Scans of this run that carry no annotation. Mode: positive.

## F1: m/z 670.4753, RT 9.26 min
strong (>30%): 667.4883 666.9868 667.9897
medium (5-30%): 670.4653 668.4932 173.1528 659.4767 658.9808
weak (<5%): 231.1917 658.4651

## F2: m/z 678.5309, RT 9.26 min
strong (>30%): 678.5272
medium (5-30%): 675.4744 365.1321 674.9733 337.1012 366.1349 675.9754 676.4824 115.1087 670.0104

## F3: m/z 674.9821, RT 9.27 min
strong (>30%): 674.9724 365.1398 671.4853
medium (5-30%): 173.1536 670.9756 255.2296 337.0964 672.4876 265.1331 482.3902

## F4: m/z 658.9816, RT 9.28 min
strong (>30%): 655.9968 173.1514 656.4988 269.7148 231.1934 115.1104 656.9997 233.1737 658.9766 289.2359

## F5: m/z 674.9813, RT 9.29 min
strong (>30%): 674.9743 670.9728
medium (5-30%): 670.5151 672.4907 309.2201 671.4648 670.0095 115.1134 671.5239 337.1042

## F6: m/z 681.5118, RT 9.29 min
strong (>30%): 679.0275 678.5254 681.5027
medium (5-30%): 365.1342 679.5255 337.1002 670.5074 678.9570 115.1121 115.0729

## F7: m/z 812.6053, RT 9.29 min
strong (>30%): 810.1212 809.6155 810.6218
medium (5-30%): 117.0893 174.1560 810.5356 301.2072 561.3951 185.1328 768.5367

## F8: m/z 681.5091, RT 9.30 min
strong (>30%): 678.5268 679.0261 679.5251 681.5008
medium (5-30%): 365.1340 678.4671 366.1372 337.1020 255.2290 670.0145

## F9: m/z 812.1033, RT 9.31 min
strong (>30%): 809.6135 810.1132 173.1503
medium (5-30%): 115.1104 174.1568 233.1752 644.5154 809.4805 175.1302 385.7969

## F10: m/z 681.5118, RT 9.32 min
strong (>30%): 678.5241 679.0258 681.5031 679.5262 365.1353
medium (5-30%): 337.1018 173.1512 677.9752 670.5097 366.1331

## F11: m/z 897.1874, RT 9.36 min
strong (>30%): 897.1788
medium (5-30%): 115.1112 173.1541 233.1777 894.3469 117.0916 157.1274 231.1933 107.9650 479.5265

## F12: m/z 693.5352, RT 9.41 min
strong (>30%): 693.5316
medium (5-30%): 685.0120 173.1522 685.5236 691.0308 691.5164 231.1926 686.0193 291.2126 159.1388

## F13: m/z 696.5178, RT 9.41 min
strong (>30%): 694.0316 693.5316 694.5295 696.5078
medium (5-30%): 686.0155 685.5197 173.1530 685.0240 687.5020 115.1123

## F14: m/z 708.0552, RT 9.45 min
strong (>30%): 365.1347
medium (5-30%): 706.4821 704.9932 366.1401 227.1926 704.4917 231.1974 123.9435 704.0240 173.1564

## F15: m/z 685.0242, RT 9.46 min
strong (>30%): 685.0153 173.1517
medium (5-30%): 269.7157 231.1937 356.7721 115.1106 301.2194 683.4918 272.1969 243.1755

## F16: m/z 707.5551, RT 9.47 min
strong (>30%): 704.4976 365.1338 705.0062 705.4818 173.1541 703.9922
medium (5-30%): 115.1077 495.2741 607.3867 366.1377

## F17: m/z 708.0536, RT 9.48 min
strong (>30%): 708.0478
medium (5-30%): 365.1331 706.4763 704.4915 705.0029 705.4884 173.1539 117.0912 704.5390 703.9918

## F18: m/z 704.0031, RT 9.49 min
strong (>30%): 703.9930 365.1291
medium (5-30%): 699.9934 700.5019 173.1516 115.1107 366.1309 338.2090 562.3426 554.3890

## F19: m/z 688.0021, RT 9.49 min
strong (>30%): 685.0175 173.1517 231.1937 685.5180 687.9965 686.0176
medium (5-30%): 115.1105 117.0915 327.7614 269.7188

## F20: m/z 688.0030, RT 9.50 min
strong (>30%): 685.0148 173.1531 685.5175 686.0192 231.1937
medium (5-30%): 233.1731 117.0901 115.1113 298.7386 269.7183

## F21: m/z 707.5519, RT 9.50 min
strong (>30%): 707.5446
medium (5-30%): 365.1360 703.9928 704.4942 173.1510 705.4932 115.1119 366.1368 281.2498 696.4891

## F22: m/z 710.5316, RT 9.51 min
strong (>30%): 707.5467 708.0489 710.5265 708.5493
medium (5-30%): 173.1514 366.1373 706.9705 707.4710 365.1326 707.9659

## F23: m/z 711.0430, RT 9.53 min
strong (>30%): 708.0480 707.5468 708.5540 709.0540
medium (5-30%): 365.1362 707.4816 173.1533 115.1096 694.5562 709.5378

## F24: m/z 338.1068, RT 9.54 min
strong (>30%): 338.1082
medium (5-30%): 290.2126

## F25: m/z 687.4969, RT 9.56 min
strong (>30%): 685.5164 173.1519 685.0165 115.1092 687.4911 231.1932 298.7393
medium (5-30%): 299.2401 233.1746 301.2183

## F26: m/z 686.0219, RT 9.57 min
strong (>30%): 173.1515 686.0198 175.1288
medium (5-30%): 231.1933 289.2411 356.7778 388.2722 443.8494 115.1101 269.7205

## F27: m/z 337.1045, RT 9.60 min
strong (>30%): 337.1036
weak (<5%): 335.1250 335.1772

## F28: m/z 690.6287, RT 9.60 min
strong (>30%): 173.1523 233.1730 269.7198 289.2355 685.0103 175.1326 685.5154 298.7368
medium (5-30%): 327.7604 231.1943

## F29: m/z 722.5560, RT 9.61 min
strong (>30%): 722.5510
medium (5-30%): 175.1321 117.0891 173.1516 720.5760 681.4570 445.3118 160.1420 706.6815 716.0302

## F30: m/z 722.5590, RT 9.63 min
strong (>30%): 722.5493
medium (5-30%): 117.0919 173.1530 119.0845 714.0336 231.1947 233.1761 714.5504 720.6389
weak (<5%): 309.2900

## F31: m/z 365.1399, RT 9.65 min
strong (>30%): 141.1186 203.1053 243.0996 363.1402

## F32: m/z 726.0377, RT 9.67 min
strong (>30%): 723.0538 722.5509 723.5536 726.0319
medium (5-30%): 724.0551 173.1525 117.0902 714.5352 115.1112
weak (<5%): 233.1736

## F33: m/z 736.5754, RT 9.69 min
strong (>30%): 736.5686
medium (5-30%): 733.5174 734.0239 173.1519 733.0151 734.5265 115.1049 337.1021 311.3110 446.7142

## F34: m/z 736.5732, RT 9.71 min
strong (>30%): 736.5643 733.5183
medium (5-30%): 734.5251 115.1099 173.1493 735.0308 270.2500 309.2098 700.4694 175.1367

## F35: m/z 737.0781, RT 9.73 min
strong (>30%): 735.4908 734.0198 734.5112 115.1115 733.5092
medium (5-30%): 176.1338 117.0893 173.1527 728.8146 733.0206

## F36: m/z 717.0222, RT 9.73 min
strong (>30%): 714.5371 714.0369 115.1093 715.0386 173.1515 233.1749 231.1917 327.7587
medium (5-30%): 298.7343 117.0906

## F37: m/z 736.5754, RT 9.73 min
strong (>30%): 736.5653
medium (5-30%): 734.0243 117.0889 734.5273 269.2542 733.0137 173.1525 733.5225 731.5300 370.7973

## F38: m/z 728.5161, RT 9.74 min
strong (>30%): 725.5286 726.0292 725.0259
medium (5-30%): 728.5054 726.5304
weak (<5%): 173.1518 115.1108 231.1931

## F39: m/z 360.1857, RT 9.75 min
strong (>30%): 163.0730 105.0322
medium (5-30%): 107.9635 164.0774 213.1691 130.1613 141.1160 135.1161 226.9615 158.9603

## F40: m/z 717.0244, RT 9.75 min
strong (>30%): 173.1517 714.0347 714.5383 115.1106 233.1733
medium (5-30%): 231.1947 269.7153 717.0153 715.0502 356.7844

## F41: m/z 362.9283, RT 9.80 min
strong (>30%): 163.0725 226.9489 97.1034 320.2918 329.2958 129.9848 164.0747 165.0754 185.0598
medium (5-30%): 158.9580

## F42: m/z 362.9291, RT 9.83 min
strong (>30%): 163.0725 226.9478 105.0319 107.9647 164.0816 158.9612 361.2124 165.0820
medium (5-30%): 106.0418 151.0927

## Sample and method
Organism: Homo sapiens
Mass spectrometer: maXis
Preparation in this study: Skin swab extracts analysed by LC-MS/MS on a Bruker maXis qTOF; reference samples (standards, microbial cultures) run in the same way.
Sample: material: skin swab
Dataset: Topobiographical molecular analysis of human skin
